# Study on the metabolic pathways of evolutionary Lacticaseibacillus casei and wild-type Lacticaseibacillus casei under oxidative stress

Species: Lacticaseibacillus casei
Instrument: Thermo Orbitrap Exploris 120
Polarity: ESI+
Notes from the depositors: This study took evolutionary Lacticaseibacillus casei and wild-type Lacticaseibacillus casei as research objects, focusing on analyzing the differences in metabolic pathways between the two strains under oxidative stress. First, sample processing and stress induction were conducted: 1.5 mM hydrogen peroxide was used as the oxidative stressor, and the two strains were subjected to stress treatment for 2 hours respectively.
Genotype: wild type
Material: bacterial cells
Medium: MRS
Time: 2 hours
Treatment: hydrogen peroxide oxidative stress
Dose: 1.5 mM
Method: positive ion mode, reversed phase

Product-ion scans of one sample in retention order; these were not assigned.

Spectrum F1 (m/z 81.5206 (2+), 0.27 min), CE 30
[41.0386, 1]
[42.0338, 8]
[46.9971, 1]
[49.4993, 4]
[53.0386, 5]
[54.0339, 2]
[55.0543, 1]
[56.9649, 20]
[58.5046, 25]
[61.0074, 6]
[61.2765, 1]
[62.9900, 2]
[67.5099, 67]
[70.0126, 39]
[70.5143, 3]
[74.5179, 2]
[76.5152, 14]
[79.0179, 100]
[79.0542, 7]
[79.5197, 3]
[81.5207, 5]
[86.0257, 2]
[87.5255, 3]
[88.0232, 17]
[90.0280, 2]
[90.5259, 15]
[99.0333, 3]
[99.5312, 2]

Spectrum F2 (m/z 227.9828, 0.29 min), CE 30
[86.0967, 85]
[88.8665, 38]
[96.8841, 40]
[100.1120, 100]
[135.8466, 38]
[163.9404, 68]

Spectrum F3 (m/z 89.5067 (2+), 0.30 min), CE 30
[42.0339, 18]
[44.0494, 2]
[57.4859, 1]
[68.9935, 11]
[72.9377, 1]
[77.5005, 2]
[77.9988, 100]
[78.5003, 5]
[82.9966, 18]
[86.5057, 2]
[87.0041, 61]
[87.5053, 2]
[89.5069, 4]
[96.0089, 1]
[98.5121, 4]
[99.0143, 1]
[112.9669, 1]
[113.9637, 59]
[122.9643, 2]
[131.9742, 7]

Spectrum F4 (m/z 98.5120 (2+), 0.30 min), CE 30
[50.9613, 6]
[56.9422, 8]
[56.9648, 9]
[68.9934, 8]
[71.0491, 22]
[77.9988, 100]
[78.9989, 13]
[82.9968, 12]
[87.0041, 96]
[88.0041, 16]
[89.5066, 26]
[98.5121, 25]
[113.9637, 62]

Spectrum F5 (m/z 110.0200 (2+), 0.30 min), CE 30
[57.4855, 2]
[68.9935, 11]
[77.5002, 2]
[77.9988, 100]
[78.5003, 5]
[78.9990, 4]
[82.9966, 6]
[86.5055, 2]
[87.0040, 69]
[87.5054, 4]
[88.0042, 6]
[89.5067, 42]
[90.0082, 3]
[90.5069, 4]
[96.0090, 1]
[98.0142, 1]
[98.5120, 26]
[99.0135, 2]
[99.5122, 4]
[110.0199, 1]
[113.9636, 47]
[114.9651, 1]
[115.9635, 1]
[131.9742, 8]

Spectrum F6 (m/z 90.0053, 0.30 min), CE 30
[42.0338, 23]
[44.0495, 2]
[68.9934, 13]
[77.9988, 100]
[78.9990, 7]
[82.9966, 21]
[83.9964, 1]
[87.0041, 78]
[88.0042, 8]

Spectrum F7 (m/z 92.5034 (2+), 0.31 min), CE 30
[80.4976, 17]
[80.9955, 29]
[89.0022, 24]
[89.5033, 52]
[90.0008, 100]
[129.2583, 8]
[137.9672, 10]

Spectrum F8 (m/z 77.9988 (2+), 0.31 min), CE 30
[41.1603, 16]
[42.0339, 19]
[71.7458, 19]
[72.9371, 26]
[77.9988, 76]
[87.0040, 100]
[113.9641, 84]
[153.1519, 18]

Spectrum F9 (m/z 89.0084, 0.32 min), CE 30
[42.0338, 22]
[68.9935, 12]
[77.0011, 5]
[77.9988, 100]
[81.9991, 1]
[82.9966, 23]
[86.0063, 4]
[87.0041, 71]

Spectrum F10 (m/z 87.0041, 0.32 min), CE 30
[42.0340, 52]
[43.0180, 88]
[44.0496, 44]
[45.0335, 100]
[46.0288, 49]
[46.0652, 59]
[59.0493, 44]
[59.9300, 40]
[69.0699, 63]
[77.9984, 75]
[87.0039, 62]

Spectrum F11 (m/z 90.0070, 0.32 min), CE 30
[42.0339, 21]
[44.0494, 2]
[68.9935, 12]
[72.9374, 1]
[77.9988, 100]
[78.9988, 5]
[82.9965, 16]
[83.9970, 2]
[87.0040, 64]
[88.0042, 8]

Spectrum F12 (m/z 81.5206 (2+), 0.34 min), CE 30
[40.6880, 6]
[42.0338, 17]
[48.8532, 6]
[49.4994, 25]
[53.0386, 8]
[56.7904, 7]
[56.9647, 44]
[58.5046, 49]
[61.0074, 19]
[67.5100, 54]
[70.0126, 100]
[76.5154, 9]
[79.0179, 97]
[79.0542, 9]
[88.0234, 7]

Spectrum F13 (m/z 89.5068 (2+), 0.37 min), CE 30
[42.0338, 18]
[44.0495, 3]
[57.4857, 2]
[66.4910, 1]
[68.9935, 13]
[72.9376, 1]
[77.5003, 2]
[77.9988, 100]
[78.5004, 4]
[82.9966, 15]
[83.4972, 1]
[86.5057, 2]
[87.0040, 76]
[87.5052, 4]
[88.0039, 1]
[89.5069, 4]
[96.0098, 2]
[98.5119, 3]
[112.9662, 1]
[113.9636, 63]
[114.9652, 2]
[122.9636, 1]
[131.9742, 6]

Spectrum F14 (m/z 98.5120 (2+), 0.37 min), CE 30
[46.2009, 7]
[62.4426, 7]
[70.0649, 12]
[71.0492, 19]
[71.7754, 8]
[77.9987, 100]
[78.5001, 7]
[81.8628, 7]
[82.9963, 8]
[87.0040, 85]
[88.0043, 22]
[88.6137, 6]
[89.5068, 18]
[98.5117, 11]
[113.9636, 48]
[181.2618, 7]

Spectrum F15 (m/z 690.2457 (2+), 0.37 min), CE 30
[144.0655, 8]
[145.0502, 2]
[163.0604, 2]
[168.0656, 22]
[186.0763, 25]
[204.0866, 100]
[205.0901, 3]
[290.1666, 1]
[338.1969, 1]
[366.1387, 3]
[662.0458, 1]
[682.8489, 1]
[882.7872, 1]
[1035.8464, 1]

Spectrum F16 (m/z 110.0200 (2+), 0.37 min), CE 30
[57.4855, 1]
[66.4906, 1]
[68.9935, 7]
[77.5002, 2]
[77.9988, 100]
[78.5003, 5]
[78.9989, 3]
[82.9966, 4]
[86.5056, 2]
[87.0040, 82]
[87.5055, 4]
[88.0042, 5]
[89.5067, 39]
[90.0083, 3]
[90.5069, 2]
[96.0093, 1]
[98.0143, 1]
[98.5120, 24]
[99.0135, 2]
[99.5122, 4]
[110.0200, 2]
[113.9636, 37]
[114.9643, 1]
[115.9638, 1]
[131.9742, 9]

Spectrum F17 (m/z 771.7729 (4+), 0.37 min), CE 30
[204.0867, 100]
[204.1221, 2]
[205.0905, 10]
[304.7921, 1]
[366.1392, 4]
[383.3741, 1]
[384.1497, 2]
[528.1882, 3]
[2630.2913, 1]
[2923.2988, 2]

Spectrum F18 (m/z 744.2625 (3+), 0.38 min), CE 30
[163.0609, 2]
[168.0651, 18]
[186.0761, 23]
[204.0867, 100]
[205.0894, 6]
[366.1401, 2]
[378.6402, 2]
[439.9297, 2]
[528.1887, 2]

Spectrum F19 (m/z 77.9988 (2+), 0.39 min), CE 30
[42.0338, 9]
[58.0107, 8]
[59.4597, 8]
[72.9371, 9]
[77.9988, 27]
[87.0040, 100]
[90.9477, 10]
[113.9635, 42]
[131.9745, 15]

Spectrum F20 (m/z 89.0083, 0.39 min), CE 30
[42.0338, 21]
[68.9935, 9]
[77.0011, 6]
[77.9988, 100]
[82.9966, 15]
[86.0064, 5]
[87.0041, 75]

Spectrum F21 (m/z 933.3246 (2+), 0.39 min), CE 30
[150.9844, 1]
[163.0601, 3]
[168.0657, 12]
[186.0764, 21]
[187.0796, 2]
[204.0866, 100]
[205.0901, 6]
[263.3360, 1]
[366.1409, 6]
[384.1497, 2]
[455.4934, 2]
[891.0916, 2]
[1206.6643, 2]

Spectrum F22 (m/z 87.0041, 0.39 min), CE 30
[43.0179, 100]
[44.0494, 62]
[45.0334, 79]
[45.9883, 50]
[46.0652, 99]
[50.0375, 55]
[69.0698, 66]
[70.0651, 66]
[77.9992, 61]
[87.0038, 70]

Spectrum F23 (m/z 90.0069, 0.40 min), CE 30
[42.0339, 20]
[44.0496, 2]
[68.9935, 12]
[77.9988, 100]
[78.9988, 6]
[82.9966, 16]
[83.9968, 1]
[87.0041, 64]
[88.0042, 6]

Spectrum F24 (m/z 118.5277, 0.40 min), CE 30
[58.0652, 8]
[59.0730, 19]
[72.0808, 100]
[76.9330, 17]

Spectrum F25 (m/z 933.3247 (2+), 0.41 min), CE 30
[163.0605, 4]
[166.2139, 3]
[168.0656, 15]
[186.0757, 16]
[204.0867, 100]
[205.0905, 7]
[207.9414, 2]
[243.2177, 2]
[366.1407, 3]
[384.1475, 2]
[459.7482, 2]
[795.8754, 2]
[1246.2604, 2]

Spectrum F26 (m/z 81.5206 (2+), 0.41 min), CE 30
[42.0338, 9]
[49.4995, 4]
[53.0386, 5]
[54.0339, 2]
[56.9648, 20]
[58.5046, 27]
[59.0491, 1]
[61.0073, 6]
[62.9900, 3]
[67.5099, 62]
[70.0127, 40]
[74.5180, 1]
[76.5152, 17]
[77.0205, 2]
[79.0179, 100]
[79.0543, 10]
[79.5196, 3]
[81.5206, 5]
[86.0257, 2]
[87.5256, 4]
[88.0232, 20]
[90.0285, 1]
[90.5259, 17]
[95.0312, 1]
[99.0334, 3]
[99.5309, 2]
[101.4349, 1]
[102.0340, 2]

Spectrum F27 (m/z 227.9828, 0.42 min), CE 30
[80.4537, 49]
[84.7348, 44]
[100.1121, 100]
[125.1048, 54]
[127.4781, 44]
[152.5041, 57]

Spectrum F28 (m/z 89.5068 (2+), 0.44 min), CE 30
[42.0338, 19]
[44.0494, 2]
[57.4857, 1]
[68.9935, 13]
[77.5003, 2]
[77.9988, 100]
[78.5000, 4]
[82.9965, 16]
[87.0041, 70]
[87.5056, 3]
[89.5068, 6]
[96.0093, 1]
[96.9996, 1]
[98.5118, 3]
[112.9666, 1]
[113.9637, 58]
[114.9653, 1]
[131.9743, 7]

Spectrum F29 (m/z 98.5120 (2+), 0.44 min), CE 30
[56.9647, 8]
[67.1201, 6]
[67.9996, 6]
[68.9935, 19]
[71.0492, 19]
[75.1351, 5]
[77.9987, 100]
[78.5001, 5]
[82.9963, 11]
[86.5053, 7]
[87.0041, 84]
[88.0045, 10]
[89.5069, 20]
[94.0275, 5]
[98.5120, 13]
[106.4073, 5]
[113.9636, 45]
[121.1419, 6]
[126.4218, 5]
[131.9738, 11]
[190.3758, 5]

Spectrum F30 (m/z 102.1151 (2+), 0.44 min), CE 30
[49.4996, 2]
[56.9649, 2]
[57.0574, 3]
[58.0652, 33]
[58.5046, 4]
[60.0444, 8]
[61.0073, 10]
[67.5100, 2]
[70.0127, 32]
[71.0730, 49]
[71.5749, 3]
[72.0809, 21]
[74.0602, 2]
[79.0179, 26]
[79.5862, 6]
[81.5206, 3]
[84.0443, 3]
[84.0808, 6]
[85.0285, 17]
[85.0886, 100]
[85.5905, 12]
[88.0233, 3]
[90.0010, 3]
[90.5259, 2]
[93.6019, 11]
[112.1121, 16]
[129.1387, 10]
[146.1652, 6]

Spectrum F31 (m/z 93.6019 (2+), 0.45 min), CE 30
[57.0573, 8]
[58.0651, 16]
[62.0238, 3]
[70.0652, 2]
[71.0291, 6]
[71.0730, 100]
[71.5747, 7]
[72.0808, 10]
[73.5317, 2]
[82.5371, 2]
[84.0808, 3]
[85.0886, 83]
[85.5905, 7]
[91.0006, 2]
[93.6022, 1]
[112.1121, 19]
[129.1387, 6]

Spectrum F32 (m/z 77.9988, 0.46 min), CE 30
[42.0340, 58]
[46.3347, 32]
[49.5538, 36]
[54.4379, 35]
[55.8995, 37]
[64.4228, 40]
[77.9989, 100]

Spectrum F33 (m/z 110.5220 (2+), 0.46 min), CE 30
[57.4854, 1]
[68.9935, 12]
[69.9936, 1]
[77.9988, 100]
[78.5003, 6]
[78.9989, 21]
[82.9966, 7]
[83.9967, 3]
[87.0040, 67]
[87.5054, 5]
[88.0042, 25]
[89.5067, 42]
[90.0083, 4]
[90.5069, 19]
[96.0093, 1]
[97.0096, 2]
[98.0144, 1]
[98.5120, 26]
[99.0135, 2]
[99.5122, 21]
[113.9636, 52]
[114.9654, 2]
[115.9640, 7]
[131.9742, 8]
[133.9745, 5]
[138.9801, 3]

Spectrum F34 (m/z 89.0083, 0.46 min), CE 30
[42.0339, 21]
[68.9935, 8]
[77.0010, 4]
[77.9988, 100]
[81.9988, 1]
[82.9965, 15]
[86.0065, 4]
[87.0040, 69]

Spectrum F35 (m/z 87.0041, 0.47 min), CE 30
[42.0254, 30]
[42.0339, 71]
[43.0179, 100]
[44.0496, 70]
[59.0491, 40]
[69.0698, 37]
[70.0650, 62]

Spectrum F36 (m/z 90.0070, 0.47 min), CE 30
[42.0338, 23]
[44.0495, 3]
[68.9935, 13]
[69.9937, 1]
[77.9988, 100]
[78.9989, 6]
[82.9965, 23]
[83.9967, 2]
[87.0041, 67]
[88.0040, 5]

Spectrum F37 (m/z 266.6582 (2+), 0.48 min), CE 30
[84.0445, 6]
[84.0808, 100]
[85.0647, 2]
[85.0843, 3]
[101.1079, 2]
[102.0549, 4]
[110.0714, 7]
[112.0759, 2]
[129.1023, 20]
[130.0500, 2]
[130.0862, 7]
[147.1130, 8]
[156.0768, 2]
[195.1131, 2]
[202.8950, 2]
[212.1038, 2]
[217.6248, 2]
[230.1135, 2]
[240.0986, 3]
[240.1350, 6]
[241.0818, 2]
[249.1353, 2]
[258.1093, 3]
[258.1456, 7]
[369.1775, 2]
[386.2021, 6]
[387.1879, 8]
[404.2152, 3]

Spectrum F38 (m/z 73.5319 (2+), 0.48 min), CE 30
[41.5105, 1]
[42.0338, 3]
[50.5158, 4]
[53.0186, 4]
[59.5211, 3]
[62.0238, 69]
[62.5244, 8]
[65.0730, 1]
[67.0216, 4]
[71.0291, 100]
[71.5298, 12]
[73.5318, 5]
[80.0344, 3]
[82.0138, 8]
[82.5371, 6]

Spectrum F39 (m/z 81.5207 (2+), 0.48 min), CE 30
[40.4940, 4]
[40.9873, 2]
[42.0338, 17]
[49.4993, 26]
[56.9648, 40]
[58.5046, 54]
[61.0073, 31]
[62.0238, 3]
[67.5099, 33]
[70.0126, 100]
[70.5146, 4]
[71.0292, 5]
[76.5152, 4]
[79.0179, 78]
[79.5201, 3]
[81.5206, 5]
[88.0232, 7]
[90.0281, 1]
[90.5259, 4]
[100.0243, 2]

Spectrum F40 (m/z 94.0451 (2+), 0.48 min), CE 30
[50.5159, 2]
[53.0186, 12]
[53.5189, 1]
[62.0238, 100]
[62.5244, 12]
[63.0226, 2]
[67.0217, 7]
[71.0291, 88]
[71.0730, 2]
[71.5298, 12]
[72.0276, 2]
[73.5318, 51]
[74.0326, 8]
[80.0345, 2]
[82.0138, 15]
[82.5371, 55]
[83.0146, 1]
[83.0379, 9]
[83.5355, 1]
[85.0886, 2]
[94.0451, 3]

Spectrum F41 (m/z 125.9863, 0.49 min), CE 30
[84.9597, 100]
[102.9703, 3]
[125.9863, 1]

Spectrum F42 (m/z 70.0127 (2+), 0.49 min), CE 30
[40.1474, 2]
[40.3185, 2]
[40.4940, 11]
[41.0062, 3]
[42.0339, 37]
[43.3451, 2]
[49.4993, 58]
[56.9649, 88]
[58.5046, 100]
[61.0073, 34]
[61.5088, 3]
[67.5099, 44]
[70.0126, 97]
[79.0179, 68]
[79.6092, 3]
[88.0232, 6]
[93.5494, 3]
[117.0429, 2]
[132.3084, 2]
[134.6608, 2]

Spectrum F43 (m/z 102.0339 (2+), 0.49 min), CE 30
[49.4993, 8]
[56.9648, 10]
[58.5046, 6]
[61.0073, 58]
[61.5090, 2]
[67.5099, 2]
[70.0126, 100]
[70.5145, 4]
[71.0730, 1]
[79.0178, 40]
[79.5198, 2]
[81.5205, 7]
[85.0886, 3]
[88.0231, 2]
[90.0282, 1]
[90.5258, 3]

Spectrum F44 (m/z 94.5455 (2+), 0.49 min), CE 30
[50.5158, 2]
[53.0185, 17]
[53.5189, 3]
[54.0174, 3]
[62.0238, 100]
[62.5244, 16]
[63.0226, 15]
[67.0216, 14]
[67.5221, 3]
[68.0204, 2]
[71.0291, 82]
[71.5297, 15]
[72.0278, 12]
[73.5318, 50]
[74.0325, 10]
[74.5305, 7]
[80.0345, 2]
[82.0138, 19]
[82.5371, 52]
[83.0146, 3]
[83.0378, 11]
[83.5358, 8]
[84.0114, 3]

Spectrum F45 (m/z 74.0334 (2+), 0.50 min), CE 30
[41.5108, 2]
[42.0339, 8]
[50.5160, 3]
[53.0186, 12]
[54.0173, 1]
[55.5136, 2]
[58.9977, 1]
[59.5211, 1]
[62.0238, 100]
[62.5245, 13]
[63.0226, 14]
[67.0216, 22]
[67.5223, 2]
[68.0205, 2]
[71.0291, 96]
[71.5297, 15]
[72.0278, 10]
[80.0345, 3]
[81.0249, 1]
[82.0138, 17]
[82.5368, 4]
[83.0145, 2]
[83.0379, 1]
[84.0113, 2]

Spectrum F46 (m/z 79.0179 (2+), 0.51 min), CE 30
[40.4940, 4]
[42.0338, 10]
[49.4993, 19]
[56.9648, 24]
[57.0574, 2]
[58.5046, 28]
[61.0074, 40]
[61.5091, 3]
[63.5025, 1]
[67.5099, 11]
[70.0126, 100]
[70.5145, 3]
[71.0729, 2]
[75.0106, 1]
[76.5152, 2]
[79.0179, 56]
[81.5206, 3]
[84.0808, 2]
[88.0234, 7]
[90.5256, 3]

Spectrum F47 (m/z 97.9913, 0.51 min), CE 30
[42.0338, 1]
[56.9648, 100]
[97.9914, 3]

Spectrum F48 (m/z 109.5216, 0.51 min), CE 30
[42.0338, 34]
[44.0494, 3]
[47.9630, 1]
[56.9874, 3]
[65.9925, 3]
[66.0189, 43]
[68.9522, 2]
[68.9822, 100]
[70.9901, 2]
[71.9406, 2]
[77.0008, 1]
[77.9986, 40]
[82.0138, 96]
[82.9962, 7]
[84.0807, 4]
[86.9929, 27]
[87.0036, 20]
[89.0083, 27]
[96.9882, 3]
[98.0137, 17]
[100.0245, 10]
[105.0030, 1]

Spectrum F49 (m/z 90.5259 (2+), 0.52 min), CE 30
[42.0339, 6]
[43.4649, 1]
[49.4994, 13]
[49.9969, 2]
[56.9648, 17]
[58.5046, 9]
[59.0024, 2]
[61.0073, 80]
[61.5092, 3]
[63.4355, 2]
[63.4743, 2]
[63.5027, 2]
[66.5788, 2]
[70.0126, 100]
[70.5102, 3]
[70.5144, 4]
[75.0104, 4]
[79.0178, 38]
[79.5151, 2]
[79.5203, 2]
[81.5206, 3]
[88.0042, 4]
[88.0229, 2]
[99.2496, 2]
[173.4258, 2]

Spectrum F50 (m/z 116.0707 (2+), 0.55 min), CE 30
[56.0495, 2]
[56.9648, 1]
[60.0556, 2]
[70.0651, 100]
[71.0686, 2]
[84.0444, 1]
[84.0808, 5]
[116.0706, 99]
[158.0925, 1]
[175.1189, 8]

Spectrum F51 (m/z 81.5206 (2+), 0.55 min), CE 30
[40.4942, 10]
[42.0339, 16]
[49.4993, 30]
[49.7725, 2]
[51.0410, 3]
[54.4973, 2]
[56.9648, 43]
[58.5046, 28]
[61.0073, 59]
[61.5091, 3]
[62.0238, 3]
[62.8853, 2]
[67.5099, 8]
[70.0126, 100]
[79.0178, 40]
[90.5258, 4]
[120.1211, 2]
[139.9256, 2]
